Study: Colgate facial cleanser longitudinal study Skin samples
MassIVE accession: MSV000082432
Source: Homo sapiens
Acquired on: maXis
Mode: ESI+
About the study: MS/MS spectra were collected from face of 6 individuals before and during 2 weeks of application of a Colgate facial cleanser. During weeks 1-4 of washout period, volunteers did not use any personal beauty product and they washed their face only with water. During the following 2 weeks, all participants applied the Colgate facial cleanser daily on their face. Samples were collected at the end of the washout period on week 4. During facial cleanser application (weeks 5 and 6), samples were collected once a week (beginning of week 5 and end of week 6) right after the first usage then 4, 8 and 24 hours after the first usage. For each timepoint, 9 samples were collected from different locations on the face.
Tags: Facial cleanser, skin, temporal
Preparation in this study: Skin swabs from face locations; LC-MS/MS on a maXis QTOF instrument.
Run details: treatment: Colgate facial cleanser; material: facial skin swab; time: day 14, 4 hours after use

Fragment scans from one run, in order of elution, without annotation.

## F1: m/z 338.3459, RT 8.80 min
95.0896 | 10
125.0932 | 13
165.1625 | 10
167.1738 | 16
170.1499 | 7
200.2404 | 8
270.0516 | 8
279.0827 | 10
280.2007 | 6
281.0594 | 11
281.0916 | 11
285.1899 | 6
296.3033 | 12
321.2309 | 8
321.3075 | 7
338.3414 | 100

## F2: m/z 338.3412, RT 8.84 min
100.0737 | 11
133.0968 | 10
137.1298 | 8
163.1459 | 8
184.1639 | 9
191.1674 | 12
224.0456 | 3
246.2022 | 12
253.0232 | 11
277.2070 | 8
338.3367 | 100

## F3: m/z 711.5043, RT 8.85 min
117.0924 | 5
189.1613 | 6
208.0627 | 5
211.1471 | 7
213.2318 | 7
223.0897 | 5
242.1980 | 7
255.2270 | 9
283.1357 | 5
289.1553 | 5
301.2201 | 7
319.2112 | 6
329.2452 | 5
345.2981 | 6
366.2006 | 4
369.1929 | 7
381.1961 | 4
415.1844 | 5
444.3954 | 6
448.1642 | 5
457.2839 | 12
471.3226 | 9
474.4067 | 7
575.4841 | 6
647.4804 | 4
707.5189 | 6
708.4686 | 7
711.4995 | 100

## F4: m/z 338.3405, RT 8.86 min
95.0856 | 17
96.9594 | 7
126.0621 | 20
169.1219 | 14
178.9806 | 12
179.0871 | 14
219.1893 | 17
242.8545 | 7
247.1128 | 12
281.1707 | 6
296.1159 | 15
303.3016 | 10
321.3093 | 22
322.3212 | 13
336.6673 | 3
338.3366 | 100

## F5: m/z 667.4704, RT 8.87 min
99.0396 | 8
117.0972 | 9
133.0671 | 9
157.1194 | 6
173.0724 | 6
173.1041 | 6
175.1336 | 14
197.1138 | 7
201.1664 | 8
223.0929 | 6
223.1454 | 8
275.1819 | 7
275.2340 | 6
311.2374 | 8
331.1290 | 16
353.1999 | 6
359.1243 | 6
377.2337 | 9
383.1365 | 6
411.2646 | 6
495.2708 | 7
552.2958 | 7
601.3921 | 6
608.4003 | 10
648.6655 | 6
664.5593 | 10
665.5460 | 18
667.4672 | 100

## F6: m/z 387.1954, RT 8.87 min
207.2151 | 16
233.0309 | 21
301.1436 | 17
322.9598 | 16
341.1992 | 28
341.3489 | 4
372.2282 | 16
385.2662 | 20
385.3237 | 12
385.3416 | 12
387.1951 | 100

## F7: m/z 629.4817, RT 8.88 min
123.0860 | 23
133.0921 | 20
141.0540 | 16
197.0918 | 20
203.1135 | 21
231.1999 | 17
239.1227 | 21
273.1828 | 94
274.1896 | 14
297.1715 | 23
297.2832 | 20
301.2168 | 100
311.2573 | 38
333.1998 | 15
339.2789 | 14
347.2103 | 26
348.2271 | 15
358.1951 | 17
374.2413 | 16
411.3582 | 18
412.3629 | 22
547.4787 | 15
611.4657 | 82
611.5193 | 21
612.4765 | 36
613.4759 | 20
614.4882 | 20
627.4641 | 17

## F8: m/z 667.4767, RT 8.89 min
101.0913 | 7
114.0912 | 8
115.0757 | 9
117.0938 | 11
191.1322 | 7
233.1745 | 15
245.2255 | 10
267.2481 | 8
273.2122 | 12
280.2058 | 7
282.1327 | 9
284.2585 | 8
285.2733 | 8
295.2595 | 7
313.2622 | 8
314.2886 | 7
357.0641 | 13
430.0786 | 7
431.1024 | 9
432.0772 | 7
440.1965 | 9
455.3212 | 8
470.3352 | 7
563.4368 | 8
608.3917 | 9
664.4094 | 7
665.5883 | 8
667.4798 | 100

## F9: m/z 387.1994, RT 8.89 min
98.9858 | 33
151.1114 | 32
157.0896 | 30
168.1360 | 28
189.0132 | 35
239.0806 | 23
283.1543 | 29
339.3408 | 21
341.2033 | 25
385.2103 | 21
385.2587 | 35
385.2854 | 41
387.2034 | 100

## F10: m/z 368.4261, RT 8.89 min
117.0853 | 5
123.0446 | 9
133.1003 | 10
232.0901 | 8
295.1265 | 4
309.2043 | 9
323.9949 | 5
326.0284 | 2
350.2250 | 2
366.3572 | 7
368.4268 | 100

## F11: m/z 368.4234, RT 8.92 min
109.0979 | 14
155.0308 | 14
175.1463 | 6
182.1258 | 7
201.1656 | 23
203.1739 | 19
242.2497 | 7
349.2967 | 10
350.2863 | 5
351.3106 | 20
366.3782 | 8
368.4226 | 100

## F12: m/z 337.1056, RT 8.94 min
153.0479 | 41
277.1230 | 45
294.0387 | 63
296.0478 | 88
319.2207 | 43
321.3075 | 100
335.1411 | 23

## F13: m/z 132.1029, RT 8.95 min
103.9524 | 15
121.9676 | 100
132.1026 | 96

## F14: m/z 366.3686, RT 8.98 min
151.0955 | 78
184.1697 | 70
278.1017 | 70
296.3047 | 64
322.3323 | 78
325.3024 | 52
346.1957 | 100
347.1784 | 65
349.3434 | 64
364.1641 | 58
364.2762 | 49
364.7754 | 58

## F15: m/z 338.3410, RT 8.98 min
111.1145 | 38
114.0882 | 14
121.0615 | 16
211.0882 | 5
233.2214 | 24
263.2276 | 30
303.2920 | 16
321.3121 | 26
338.3362 | 100

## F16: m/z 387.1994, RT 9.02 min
101.0599 | 18
159.1201 | 14
195.1397 | 18
199.1335 | 25
245.2269 | 21
295.1840 | 26
303.2039 | 22
305.1092 | 22
333.2051 | 13
339.3712 | 26
340.1949 | 5
342.1917 | 34
357.6710 | 8
385.1713 | 16
385.1962 | 26
385.2821 | 51
385.3405 | 13
387.2035 | 100

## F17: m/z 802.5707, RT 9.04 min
101.0649 | 10
109.0964 | 9
159.1386 | 6
175.1350 | 14
199.1488 | 7
203.1257 | 6
228.1969 | 4
231.1897 | 7
233.1864 | 12
261.1523 | 5
281.2485 | 10
295.1465 | 5
295.2525 | 6
307.2555 | 5
371.2504 | 10
389.2598 | 9
406.2074 | 9
447.2783 | 5
506.3494 | 6
602.4059 | 8
678.4720 | 5
681.5033 | 9
738.4978 | 5
798.6351 | 5
799.4976 | 10
799.6163 | 6
800.5917 | 6
802.5693 | 100

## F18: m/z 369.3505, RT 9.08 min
99.0447 | 23
109.1008 | 15
123.1157 | 21
124.0840 | 18
137.0548 | 24
163.1447 | 12
175.1469 | 18
186.1594 | 26
191.1814 | 21
215.1877 | 22
237.1144 | 11
243.0121 | 20
247.2533 | 20
259.2444 | 23
270.9572 | 19
285.0084 | 18
349.1936 | 15
352.3640 | 18
353.3642 | 26
355.0644 | 20
367.3506 | 24
369.3469 | 100

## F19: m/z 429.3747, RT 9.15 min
165.0927 | 99
169.0848 | 29
176.1530 | 23
177.0923 | 39
178.0824 | 23
191.1078 | 25
201.1323 | 43
215.1775 | 24
219.1355 | 28
229.1475 | 32
272.2601 | 35
296.8807 | 7
301.2373 | 25
331.2650 | 23
340.1533 | 28
350.2390 | 32
393.2059 | 29
401.3141 | 20
411.2831 | 13
427.3051 | 100
427.3390 | 27

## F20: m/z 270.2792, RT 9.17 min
81.0683 | 7
99.0444 | 13
212.1386 | 14
213.1220 | 6
225.1488 | 12
240.2271 | 12
270.2763 | 100

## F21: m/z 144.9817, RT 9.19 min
103.9553 | 8
121.9639 | 84
122.9672 | 3
123.9658 | 2
131.9588 | 11
144.9801 | 100

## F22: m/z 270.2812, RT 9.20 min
124.0837 | 13
154.0840 | 19
163.1145 | 16
219.0936 | 13
270.2804 | 100

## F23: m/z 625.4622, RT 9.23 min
99.1173 | 5
107.0823 | 8
125.0945 | 7
151.1080 | 5
210.1951 | 7
236.0731 | 5
255.2437 | 4
257.2379 | 5
269.9398 | 9
313.1549 | 6
331.9580 | 3
345.0630 | 4
356.2144 | 4
371.1682 | 5
395.9666 | 8
443.2332 | 4
461.3433 | 5
478.3999 | 3
590.4100 | 3
607.5298 | 5
616.5092 | 4
622.0233 | 20
622.4775 | 2
622.8856 | 1
623.0430 | 11
623.4605 | 7
625.4695 | 100

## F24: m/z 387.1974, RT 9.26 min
118.0882 | 13
123.0774 | 8
164.0799 | 11
195.1051 | 25
205.1911 | 12
282.2778 | 10
369.2197 | 6
385.2532 | 30
387.2000 | 100

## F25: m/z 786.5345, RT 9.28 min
117.0928 | 6
119.0977 | 6
123.9859 | 6
124.0872 | 100
125.0878 | 6
177.1139 | 5
226.1322 | 4
233.1747 | 7
242.2140 | 6
327.0847 | 7
329.2213 | 6
331.1727 | 4
335.3054 | 5
349.2650 | 7
407.2939 | 6
439.1993 | 14
440.1821 | 6
442.2256 | 5
447.3264 | 6
495.2627 | 14
496.2622 | 5
551.3275 | 10
552.3290 | 8
607.3882 | 16
608.5117 | 5
663.4503 | 51
664.4521 | 27
786.5281 | 16

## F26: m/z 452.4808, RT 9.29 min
93.0689 | 9
139.0698 | 9
150.0590 | 11
209.1928 | 6
239.1497 | 12
265.1405 | 6
285.1686 | 7
336.1392 | 15
339.2324 | 8
452.4777 | 100

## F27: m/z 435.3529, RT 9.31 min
98.9849 | 100
123.0916 | 12
169.1238 | 8
267.1694 | 8
289.1736 | 7
315.1466 | 4
321.1415 | 6
343.1962 | 9
391.3579 | 13
433.1267 | 10

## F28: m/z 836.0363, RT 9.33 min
88.0482 | 18
115.1176 | 19
173.1566 | 30
174.1617 | 17
175.1285 | 36
177.1334 | 15
200.1248 | 16
203.1304 | 66
204.1324 | 25
231.1942 | 26
243.1724 | 18
255.2282 | 20
261.1624 | 15
337.9478 | 15
342.2090 | 18
349.2592 | 16
407.3015 | 19
429.9712 | 18
445.3094 | 19
510.6923 | 17
579.1421 | 20
607.3785 | 20
618.4297 | 17
675.9823 | 17
807.9887 | 60
809.0021 | 17
832.6136 | 25
836.0300 | 100

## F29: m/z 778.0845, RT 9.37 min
117.0889 | 14
187.0598 | 4
247.9018 | 4
267.2332 | 7
269.2478 | 5
279.2373 | 4
283.9210 | 4
297.9330 | 5
307.2793 | 4
309.2762 | 4
317.9340 | 4
345.2244 | 4
352.2203 | 4
357.9425 | 4
367.9958 | 4
368.9845 | 7
389.9532 | 4
409.9528 | 5
419.9804 | 6
541.9598 | 5
561.9620 | 9
581.9802 | 4
663.4634 | 6
693.9877 | 100
694.9890 | 17
736.0342 | 31
737.0405 | 7
778.0798 | 50

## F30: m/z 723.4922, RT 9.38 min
118.0922 | 13
121.1044 | 14
123.0761 | 17
132.0615 | 13
227.1958 | 11
240.1234 | 10
253.2197 | 12
255.2325 | 24
281.2517 | 16
309.2281 | 11
327.0763 | 25
383.1528 | 15
384.1364 | 11
439.1973 | 57
466.3162 | 13
495.2732 | 34
496.2639 | 11
551.3187 | 32
552.3165 | 13
581.5023 | 13
607.3871 | 48
608.3964 | 17
645.4894 | 18
663.4506 | 100
664.4552 | 27
665.4540 | 13
685.4379 | 18
709.6658 | 14
